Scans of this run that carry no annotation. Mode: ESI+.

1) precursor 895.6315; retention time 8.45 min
895.632 999
893.688 67
893.599 40
893.492 56
892.672 108
892.486 51
891.677 153
697.414 47
596.359 39
585.434 52
487.300 44
479.341 56
437.289 49
133.090 38

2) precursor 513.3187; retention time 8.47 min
513.318 999
511.305 158
315.297 13

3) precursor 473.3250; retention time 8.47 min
473.324 521
471.429 70
471.365 999
471.302 72
315.270 63
201.167 47
157.100 73
147.122 51
143.086 58
141.054 326
121.100 66
107.051 65
105.069 46
95.089 49

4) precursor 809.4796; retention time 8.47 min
809.475 999
807.580 99
807.467 546
559.287 121
543.296 157
509.281 155
505.234 101
492.268 173
491.264 317
437.292 120
399.214 153
340.201 98
339.189 128
307.223 117

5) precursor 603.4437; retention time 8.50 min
603.444 999
601.418 103
589.426 60
589.333 59
587.418 73
307.224 155
287.231 84
264.271 86
219.099 73
163.108 50
149.133 101
135.122 51

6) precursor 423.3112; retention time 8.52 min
423.309 999
421.255 75
406.362 25
405.356 43
377.210 35
329.303 35
142.058 44
141.055 344
135.115 24
121.104 24

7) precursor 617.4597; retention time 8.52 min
617.459 999
615.340 18
614.506 25
335.216 24
323.151 25
305.166 35

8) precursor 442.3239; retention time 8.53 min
425.315 62
424.314 494
423.311 835
341.298 34
340.292 284
339.290 999
265.252 119
247.239 42
177.072 31
159.064 75
142.057 39
141.055 320
111.116 40
109.101 30

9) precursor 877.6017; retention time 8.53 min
465.310 57
464.308 238
463.303 999
439.295 35
438.291 179
437.287 707

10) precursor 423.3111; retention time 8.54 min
423.311 999
421.257 98
406.358 85
405.362 43
141.054 467

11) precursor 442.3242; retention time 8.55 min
425.315 68
424.314 344
423.309 999
341.295 37
340.291 209
339.289 683
265.255 81
247.244 87
159.066 85
142.060 44
141.054 262
129.053 51
121.103 63
95.086 64

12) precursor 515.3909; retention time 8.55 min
515.392 999
513.370 65
513.318 107
512.303 47
482.355 24

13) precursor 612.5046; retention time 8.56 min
612.504 999
610.273 373
609.269 529
595.479 404
550.255 183
539.242 599
461.384 178
421.355 130
403.338 114
316.292 178
315.290 438
227.239 119
221.139 215
183.210 144

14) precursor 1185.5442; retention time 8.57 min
595.280 109
594.281 346
593.276 999

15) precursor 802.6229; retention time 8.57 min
802.626 999
624.425 96
623.422 180
607.435 139
606.430 132
605.415 121
553.419 96
357.245 106
307.226 182
231.175 94
161.118 140
149.101 118
145.103 124
121.101 145

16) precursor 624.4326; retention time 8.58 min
622.029 999
605.421 137
591.264 157
560.238 110
559.232 277
550.255 214
549.247 509
532.234 216
531.236 307
521.253 187
515.241 199
486.205 111
485.234 179
476.223 114

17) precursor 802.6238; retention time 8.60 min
802.621 999
785.592 75
625.446 60
623.431 69
608.443 62
607.434 99
491.259 106
489.242 61
469.281 60
309.184 66
307.227 128
177.111 80
133.084 82
115.075 62

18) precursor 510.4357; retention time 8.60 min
510.434 305
508.576 195
494.418 480
493.410 999
491.329 166
474.328 206
473.323 219
301.212 239
297.253 342
283.175 879
203.140 180
177.110 237
141.054 184
133.085 403

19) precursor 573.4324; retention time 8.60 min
573.433 999
301.135 26
198.021 22
145.104 20

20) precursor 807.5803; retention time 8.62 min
807.578 999
805.530 36
804.630 26
803.630 27
609.439 34
607.435 26
557.267 26
493.271 30
492.266 28
491.261 122
469.289 27
360.251 29
339.190 29
307.226 47

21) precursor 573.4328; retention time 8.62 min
573.433 999
571.415 18
571.321 20

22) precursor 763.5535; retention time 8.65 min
763.554 999
761.473 126
760.605 43
759.456 55
605.418 90
495.289 66
307.222 58
281.191 57
239.147 50
237.072 51
171.117 46
163.112 54
133.098 60
115.072 86

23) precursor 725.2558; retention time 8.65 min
725.255 999
723.505 66
723.394 50
723.350 59
722.510 63
704.279 56
559.439 70
413.271 53
411.295 78
233.182 51
233.132 58
191.127 96
175.122 55

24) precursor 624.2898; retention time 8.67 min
624.289 999
622.028 230
605.273 259
559.232 338
551.264 347
550.257 360
549.250 170
533.250 143
532.243 156
531.240 462
521.253 141
515.245 195
485.231 140
477.228 175

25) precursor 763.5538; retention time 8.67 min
763.554 999
761.477 95
760.601 34
759.600 49
759.463 31
749.470 23
605.405 26
540.362 29
495.302 21
451.259 19
307.227 25
175.133 32
171.110 26
161.092 20

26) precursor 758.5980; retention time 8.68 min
758.598 999
743.576 123
742.589 90
741.561 158
549.435 140
315.286 122
271.259 108
267.158 82
265.165 80
161.120 96
147.122 87
133.088 104
117.092 98
111.117 90

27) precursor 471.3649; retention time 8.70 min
471.365 999
469.356 88
469.287 122
309.250 39
236.158 56
233.154 44

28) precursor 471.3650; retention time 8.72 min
471.363 999
469.351 54
469.272 120
309.243 53
177.109 91
175.143 85
163.143 51

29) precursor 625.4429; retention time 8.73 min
623.287 999
623.030 140
622.032 222
606.273 129
577.240 84
559.230 304
550.250 177
549.246 122
533.255 94
531.239 365
515.243 84
486.200 108
485.226 87
477.223 121

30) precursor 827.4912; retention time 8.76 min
827.492 999
825.477 566
781.453 155
739.400 176
685.360 223
659.358 150
658.366 102
657.361 135
619.310 307
563.283 118
493.281 117
491.258 247
315.104 149
243.083 100

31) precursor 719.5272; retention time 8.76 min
719.527 999
717.581 36
717.413 47
716.459 26
715.570 41
703.275 39
559.446 34
490.309 30
311.260 34
250.124 26
193.122 28
163.114 30
149.021 30
145.099 28

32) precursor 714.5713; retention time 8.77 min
714.572 999
712.498 63
711.430 89
697.547 179
531.396 69
523.411 58
397.292 77
369.264 62
315.292 119
271.264 88
221.140 96
183.208 59
177.111 63
133.085 67

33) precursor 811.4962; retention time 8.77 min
811.493 999
809.581 133
809.479 733
808.580 318
808.463 341
807.582 209
807.463 232
507.259 176
495.303 102
494.282 126
493.274 336
491.260 302
232.125 104
135.081 94

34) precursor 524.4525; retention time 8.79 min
524.448 302
522.597 553
509.437 212
508.428 217
507.427 967
374.332 171
373.327 194
316.293 196
315.288 999
311.286 190
309.280 197
271.265 324
191.130 199
183.211 418

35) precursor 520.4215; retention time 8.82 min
518.318 36
507.425 80
504.401 56
503.394 131
315.285 70
310.281 296
309.279 999
239.148 47

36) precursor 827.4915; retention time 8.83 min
827.490 999
825.476 400
782.446 102
768.432 100
767.430 201
741.412 137
725.390 140
701.385 89
619.305 91
545.315 95
493.274 232
315.104 120
309.243 82
307.227 76

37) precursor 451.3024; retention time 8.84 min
451.302 999
449.326 70
442.890 75
433.353 86
347.350 76
283.263 77
161.095 51
105.070 101

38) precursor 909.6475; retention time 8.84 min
909.648 999
907.646 110
907.464 51
906.689 74
906.576 55
905.688 201
905.603 63
557.238 49
535.271 95
233.182 46
231.157 52
200.167 99
190.101 41
117.091 72

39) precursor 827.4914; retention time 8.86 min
827.491 999
825.472 361
781.442 102
767.422 107
741.422 119
702.398 158
699.398 153
660.357 108
619.310 126
563.285 125
507.255 151
493.280 154
491.265 107
315.103 132

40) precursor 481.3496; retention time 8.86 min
481.350 999
478.323 42

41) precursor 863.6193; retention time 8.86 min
863.619 353
860.664 73
244.191 36
201.169 133
200.164 999
156.140 54
144.103 60

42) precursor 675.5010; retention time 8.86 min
675.500 999
673.489 33
673.397 27
672.551 36
672.454 32
397.300 20
371.239 20
151.058 29
141.054 31
125.100 29

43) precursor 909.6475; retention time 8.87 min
909.647 999
907.631 75
907.589 61
906.704 150
906.604 71
905.689 91
904.675 61
767.514 51
535.271 77
259.169 43
200.162 49
175.130 70
173.115 45
117.088 48

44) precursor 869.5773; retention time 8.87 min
869.578 999
867.622 295
867.483 68
866.626 459
865.617 344
865.546 87
767.510 64
535.275 164
503.290 62
359.264 75
295.210 73
293.170 173
201.165 122
200.164 258

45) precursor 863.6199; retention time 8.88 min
863.624 230
861.668 120
861.592 70
861.503 101
860.671 238
846.598 62
271.262 85
264.187 70
201.167 88
200.165 999
184.216 68
177.109 64
156.137 140
144.103 61

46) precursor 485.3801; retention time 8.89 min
485.382 999
482.357 79
298.276 46
273.257 36
254.094 56
210.126 47
172.097 43

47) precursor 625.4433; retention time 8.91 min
623.289 999
623.039 250
622.029 480
551.274 156
550.258 255
535.226 107
532.245 109
531.238 119
477.228 113
397.292 146
372.176 129
309.241 116
307.228 110
167.109 96

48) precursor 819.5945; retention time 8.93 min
819.592 280
802.570 49
309.240 34
307.227 40
233.189 37
201.167 135
200.164 999
156.139 74

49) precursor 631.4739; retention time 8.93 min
631.474 999
629.523 45
628.526 39
531.227 53
500.219 235
499.210 75
498.207 105
315.150 79

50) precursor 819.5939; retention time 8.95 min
819.592 260
802.569 46
201.169 127
200.165 999
156.137 58

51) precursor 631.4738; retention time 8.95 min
631.475 999
629.379 45
628.570 30
628.513 39
501.236 50
500.219 159
499.208 56
498.204 64
497.206 33
483.185 33
398.302 28
372.168 36
159.120 29
141.056 60

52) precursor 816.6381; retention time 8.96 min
816.638 190
814.517 62
813.628 40
813.502 90
812.491 68
802.569 81
277.218 55
201.170 125
200.165 999
199.154 48
161.116 60
155.087 39
144.103 79
131.084 42

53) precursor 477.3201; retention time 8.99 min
477.318 999
309.280 111
221.140 51
141.054 82

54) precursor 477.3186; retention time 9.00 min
477.317 999
475.349 46
463.393 45
399.277 40
309.279 110

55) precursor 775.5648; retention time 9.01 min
775.565 277
773.500 37
759.545 55
758.544 64
637.347 37
609.447 63
563.365 34
233.191 30
201.168 185
200.164 999
156.137 51
144.102 31

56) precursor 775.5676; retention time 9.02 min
775.566 228
758.540 88
201.168 137
200.165 999
156.138 72

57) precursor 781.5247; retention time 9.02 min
781.526 999
779.499 96
778.570 43
778.484 48
777.566 72
777.480 41
638.366 47
637.359 45
605.419 50
314.272 50
307.227 52
247.166 42
201.170 50
200.165 104

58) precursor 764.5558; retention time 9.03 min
764.556 999
762.492 219
762.317 115
761.480 329
721.410 110
535.336 93
507.249 108
423.312 121
313.271 100
283.181 96
273.185 122
201.168 188
161.123 93
141.054 116

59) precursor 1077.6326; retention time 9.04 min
1077.634 999
1019.612 109
1017.601 175
957.587 80
583.263 52
535.262 80
273.185 70
183.073 65
161.136 54

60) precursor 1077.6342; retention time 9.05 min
1077.634 999
1019.584 41
1018.633 76
1017.616 106
957.587 85
897.595 39
565.235 38
259.169 48
159.122 60

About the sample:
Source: Cyanobacteria
Acquired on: maXis
Project: Cyanobacteria Plate 32 33 34
